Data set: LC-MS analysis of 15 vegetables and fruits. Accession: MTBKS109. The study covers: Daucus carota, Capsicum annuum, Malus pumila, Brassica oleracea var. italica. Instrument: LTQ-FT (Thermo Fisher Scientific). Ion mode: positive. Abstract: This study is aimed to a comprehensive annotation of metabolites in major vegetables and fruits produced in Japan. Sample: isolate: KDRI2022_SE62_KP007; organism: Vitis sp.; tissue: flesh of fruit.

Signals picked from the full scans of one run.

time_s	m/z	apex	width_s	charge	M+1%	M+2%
1745	290.075	3.3e4	41	-	-	-
1745	751.765	2.9e4	46	-	-	-
1764	166.086	6.3e5	25	1	9	-
1764	346.149	4.5e5	20	1	14	-
1764	207.112	2.9e5	25	-	-	-
1764	677.021	1.5e5	47	-	-	-
1764	673.222	1.4e5	34	-	-	-
1764	750.204	9.6e4	56	-	-	-
1764	163.060	8.7e4	125	-	-	-
1764	843.098	8.3e4	56	-	-	-
1764	612.647	8.2e4	52	-	-	-
1764	748.642	7.9e4	56	-	-	-
1764	747.089	7.9e4	46	-	-	-
1764	671.965	7.5e4	51	-	-	-
1764	964.824	7.2e4	56	-	-	-
1764	613.690	6.0e4	47	-	-	-
1764	610.566	5.7e4	48	-	-	-
1764	967.422	5.3e4	47	-	-	-
1764	508.199	5.0e4	34	-	-	-
1764	674.482	4.9e4	140	-	-	-
1764	615.791	4.8e4	66	-	-	-
1766	847.069	3.9e4	19	-	-	-
1766	1382.073	3.8e4	34	-	-	-
1766	749.420	3.3e4	30	-	-	-
1766	556.365	2.9e4	42	-	-	-
1774	145.049	3.9e4	145	-	-	-
1779	770.176	4.0e5	23	1	31	22
1784	432.058	4.9e4	25	-	-	-
1795	303.105	7.6e4	25	-	-	-
1795	298.149	4.0e4	25	-	-	-
1795	319.078	3.3e4	25	-	-	-
1813	675.750	7.3e4	100	-	-	-
1817	315.105	3.7e4	39	-	-	-
1828	220.118	6.7e4	25	-	-	-
1833	648.169	1.7e5	35	1	28	11
1838	618.122	2.6e5	51	1	28	11
1838	595.145	6.4e4	25	1	54	-
1843	447.145	2.4e4	20	-	-	-
1849	570.098	1.1e5	30	-	-	-
1858	581.301	2.5e4	29	-	-	-
1909	580.222	1.1e5	27	1	23	-
1921	1153.259	2.8e4	17	-	-	-
1924	448.180	2.7e4	26	-	-	-
1954	323.073	2.3e4	36	-	-	-
1958	596.154	1.1e5	37	1	29	-
1958	631.235	2.5e4	23	-	-	-
1963	325.112	4.1e5	19	1	12	-
1963	673.220	7.5e4	86	-	-	-
1963	615.261	4.7e4	27	-	-	-
1963	747.088	4.4e4	86	-	-	-
1963	748.641	4.2e4	112	-	-	-
1963	612.646	4.0e4	130	-	-	-
1963	964.821	3.2e4	57	-	-	-
1963	959.677	2.7e4	31	-	-	-
1963	967.410	2.4e4	90	-	-	-
1968	298.096	4.4e5	22	1	13	-
1973	610.306	3.2e4	27	-	-	-
1980	575.267	3.1e4	17	-	-	-
1985	448.193	3.2e4	22	-	-	-
1985	624.267	2.3e4	21	-	-	-
1994	751.182	2.6e4	28	1	54	-
2003	751.187	2.7e4	37	1	50	-
2010	492.225	2.3e4	19	-	-	-
2013	883.206	2.9e4	67	-	-	-
2013	568.297	2.4e4	19	-	-	-
2017	324.207	3.8e4	2615	1	22	-
2031	353.084	3.2e4	36	-	-	-
2036	535.191	2.7e4	15	-	-	-
2039	843.097	3.3e4	57	-	-	-
2041	674.482	2.3e4	85	-	-	-
2046	205.097	2.5e5	20	1	12	-
2046	188.070	2.8e4	20	-	-	-
2046	547.191	2.4e4	16	-	-	-
2051	563.291	3.2e4	24	-	-	-
2055	602.070	8.7e4	24	-	-	-
2060	596.154	5.3e4	25	-	-	-
2065	449.107	6.7e5	25	1	24	4
2065	265.143	4.3e4	25	-	-	-
2065	462.232	2.8e4	25	-	-	-
2081	313.055	3.9e4	39	1	13	-
2090	579.149	6.3e5	46	1	34	7
2096	595.144	2.3e4	47	-	-	-
2110	607.317	2.4e5	27	1	30	7
2118	516.197	4.1e4	22	-	-	-
2136	1155.275	3.1e4	25	1	72	-
2148	362.123	9.0e4	18	1	19	-
2148	295.128	3.6e4	23	-	-	-
2158	398.201	4.8e4	19	-	-	-
2163	673.221	4.9e4	270	-	-	-
2163	395.130	2.3e4	27	-	-	-
2171	408.179	2.2e5	20	1	19	-
2178	441.172	8.2e4	19	1	16	-
2178	436.217	2.4e4	19	-	-	-
2190	344.134	3.9e4	25	-	-	-
2195	579.149	2.6e4	50	-	-	-
2199	408.179	7.5e4	18	-	-	-
2199	1156.280	5.0e4	22	-	-	-
2204	463.123	2.0e6	26	1	25	5
2204	301.070	7.3e4	26	1	17	-
2204	747.090	2.3e4	83	-	-	-
